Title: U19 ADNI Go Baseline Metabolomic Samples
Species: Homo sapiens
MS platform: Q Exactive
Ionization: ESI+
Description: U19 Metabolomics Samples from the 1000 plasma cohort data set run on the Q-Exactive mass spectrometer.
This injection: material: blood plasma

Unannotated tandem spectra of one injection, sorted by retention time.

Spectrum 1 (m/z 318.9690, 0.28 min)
{"peaks": [[203.0521, 100.0], [80.9483, 78.7], [82.9453, 19.1], [138.9062, 15.8], [140.9032, 6.8], [135.0025, 5.8], [191.0398, 5.6], [164.9298, 5.4], [204.0556, 4.3], [198.9151, 1.0]]}

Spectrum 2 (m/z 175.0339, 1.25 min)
{"peaks": [[125.0024, 100.0], [106.9921, 85.6], [128.9506, 66.9], [158.0025, 50.1], [175.0338, 37.0], [97.0078, 29.4], [146.9610, 25.2], [135.9452, 24.8], [88.9688, 21.3], [55.9351, 14.5], [107.9506, 12.3], [153.9556, 12.0], [148.0182, 11.2], [151.9370, 10.6], [125.9609, 10.6], [166.0287, 9.2], [78.9975, 7.6], [158.9609, 7.5], [90.9480, 7.3], [62.9822, 6.7], [70.9585, 6.1], [146.0599, 5.3], [72.0815, 5.1], [92.9004, 4.2], [81.9602, 3.9], [53.8952, 3.4]]}

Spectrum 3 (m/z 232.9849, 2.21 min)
{"peaks": [[232.9850, 100.0], [153.0283, 88.7], [125.9356, 14.3], [154.0318, 7.8], [199.0962, 6.2], [113.9637, 5.0], [153.0904, 4.8], [181.0853, 4.1], [111.0802, 3.3], [87.9697, 3.2], [183.9275, 2.8], [178.2021, 2.7], [64.0974, 2.3]]}

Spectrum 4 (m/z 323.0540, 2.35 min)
{"peaks": [[323.0540, 100.0], [80.9483, 13.4], [128.9536, 9.0], [261.1136, 7.1], [51.9929, 6.9], [153.0784, 6.8], [65.0729, 6.1], [51.0382, 5.0]]}

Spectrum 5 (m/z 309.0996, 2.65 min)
{"peaks": [[69.0705, 100.0], [164.9200, 13.2], [80.9482, 11.1], [90.9770, 9.7], [55.0549, 8.3], [106.9508, 8.0], [162.0139, 7.7], [123.1170, 7.5], [70.0737, 7.3], [153.8799, 6.8], [121.8405, 6.7], [53.0838, 6.4], [51.9292, 5.9]]}

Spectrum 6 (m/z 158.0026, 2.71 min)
{"peaks": [[125.0024, 100.0], [106.9921, 89.9], [97.0079, 47.3], [128.9507, 44.9], [113.9638, 36.1], [55.9351, 27.1], [90.9770, 25.5], [135.9452, 22.1], [78.9975, 21.6], [146.9610, 14.2], [131.9741, 14.1], [72.9376, 13.1], [90.9480, 12.6], [107.9506, 10.6], [72.0813, 9.3], [88.9688, 8.1], [153.9557, 6.9], [98.0967, 6.7], [125.9609, 5.9], [111.9685, 3.9], [70.9584, 3.3], [70.0657, 3.2], [89.9402, 3.1], [95.0858, 2.9], [105.9351, 2.2], [141.1386, 2.2], [148.0184, 2.2], [158.0024, 2.0], [126.0057, 2.0], [107.9956, 1.9], [71.9299, 1.8], [84.0811, 1.8], [115.1233, 1.3], [114.0918, 1.3], [103.8902, 1.3], [129.1284, 1.3]]}

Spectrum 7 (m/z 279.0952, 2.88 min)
{"peaks": [[279.0927, 100.0], [113.0597, 24.9], [80.9483, 24.2], [219.0565, 19.7], [82.9453, 8.8], [90.9770, 8.5], [149.0234, 5.8], [164.9203, 4.6], [201.7800, 2.7], [134.9255, 2.5], [57.0705, 2.4], [128.8635, 2.3], [256.7195, 2.3], [137.1571, 2.2], [134.0436, 2.1], [93.9146, 2.0], [68.0397, 1.8]]}

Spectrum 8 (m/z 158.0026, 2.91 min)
{"peaks": [[125.0025, 100.0], [106.9921, 99.7], [97.0079, 47.1], [113.9638, 37.4], [128.9506, 34.8], [55.9351, 29.3], [90.9770, 26.9], [135.9451, 20.2], [78.9975, 19.5], [72.0813, 12.6], [146.9611, 12.4], [131.9742, 12.4], [90.9481, 11.5], [107.9505, 10.2], [72.9377, 9.6], [88.9688, 7.6], [98.0967, 7.3], [70.0657, 6.0], [153.9557, 5.7], [125.9610, 4.4], [111.9684, 3.6], [158.0026, 3.2], [70.9584, 2.9], [112.0758, 2.5], [130.0079, 2.4], [141.1381, 2.4], [148.0181, 2.3], [114.9716, 2.2], [129.9788, 2.2], [117.9349, 2.0], [113.0599, 2.0], [149.9845, 1.9], [112.1121, 1.9], [89.9402, 1.9], [126.0057, 1.9], [100.1121, 1.8]]}

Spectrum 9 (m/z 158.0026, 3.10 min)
{"peaks": [[125.0024, 100.0], [106.9921, 97.5], [97.0079, 51.5], [128.9506, 40.5], [90.9770, 40.2], [113.9638, 32.8], [55.9351, 25.5], [78.9975, 20.0], [135.9452, 16.9], [131.9742, 16.3], [72.0813, 14.0], [146.9611, 10.5], [72.9377, 10.0], [107.9507, 7.7], [88.9688, 7.2], [59.0498, 7.2], [98.0967, 7.0], [90.9480, 6.5], [153.9557, 6.1], [70.0657, 5.1], [125.9611, 5.0], [126.0057, 3.5], [130.0077, 2.8], [89.9400, 2.8], [114.0915, 2.7], [112.0757, 2.7], [73.9455, 2.4], [111.9685, 2.4], [148.0182, 2.4], [114.9717, 2.3], [158.0025, 2.3], [97.0654, 2.1], [87.0922, 2.1], [103.0086, 1.8], [91.8860, 1.8], [102.0185, 1.8]]}

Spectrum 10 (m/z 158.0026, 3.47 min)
{"peaks": [[125.0025, 100.0], [106.9921, 82.7], [90.9770, 59.9], [97.0079, 49.9], [113.9638, 26.9], [128.9507, 26.4], [55.9351, 19.4], [72.0813, 18.0], [78.9975, 16.1], [98.0967, 13.6], [135.9452, 12.4], [131.9741, 12.0], [146.9611, 11.4], [107.9506, 8.9], [90.9480, 8.6], [72.9377, 5.9], [70.0657, 5.3], [88.9687, 4.8], [125.9607, 4.6], [141.1383, 4.0], [70.9584, 3.2], [111.9682, 3.0], [153.9557, 3.0], [114.9716, 2.7], [130.0080, 2.7], [141.9583, 2.5], [126.0060, 2.4], [158.0023, 2.2], [114.0913, 2.1], [112.0756, 2.0], [96.0215, 1.8], [113.0597, 1.8], [124.0869, 1.7], [79.0901, 1.6]]}

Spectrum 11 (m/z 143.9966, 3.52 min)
{"peaks": [[100.1123, 100.0], [121.9661, 42.2], [84.9601, 41.0], [114.1152, 34.1], [72.0813, 17.0], [120.0236, 14.2], [103.9558, 10.5], [102.9704, 7.9], [62.9297, 6.8], [58.0658, 4.7], [122.0192, 4.6], [97.0080, 4.1], [115.1188, 3.5], [101.1158, 3.5], [85.0766, 3.5], [98.0969, 3.3], [120.9811, 2.4], [102.0134, 2.2], [79.0184, 2.0], [78.9977, 1.8], [98.0605, 1.6], [59.0612, 1.5], [86.0969, 1.4], [55.0551, 1.3], [116.9721, 1.2], [118.9680, 1.2], [85.0289, 1.1], [56.9655, 1.1], [116.9629, 1.0]]}

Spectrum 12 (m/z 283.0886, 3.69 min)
{"peaks": [[80.9483, 100.0], [283.0887, 46.0], [90.9770, 27.2], [200.2002, 8.8], [216.9223, 8.2], [275.0712, 7.8], [237.0856, 6.9], [186.2355, 6.8], [92.0886, 6.7], [195.1818, 6.5], [88.8985, 6.2], [82.9349, 6.1], [59.9576, 6.1], [74.0133, 6.0], [105.8565, 5.6]]}
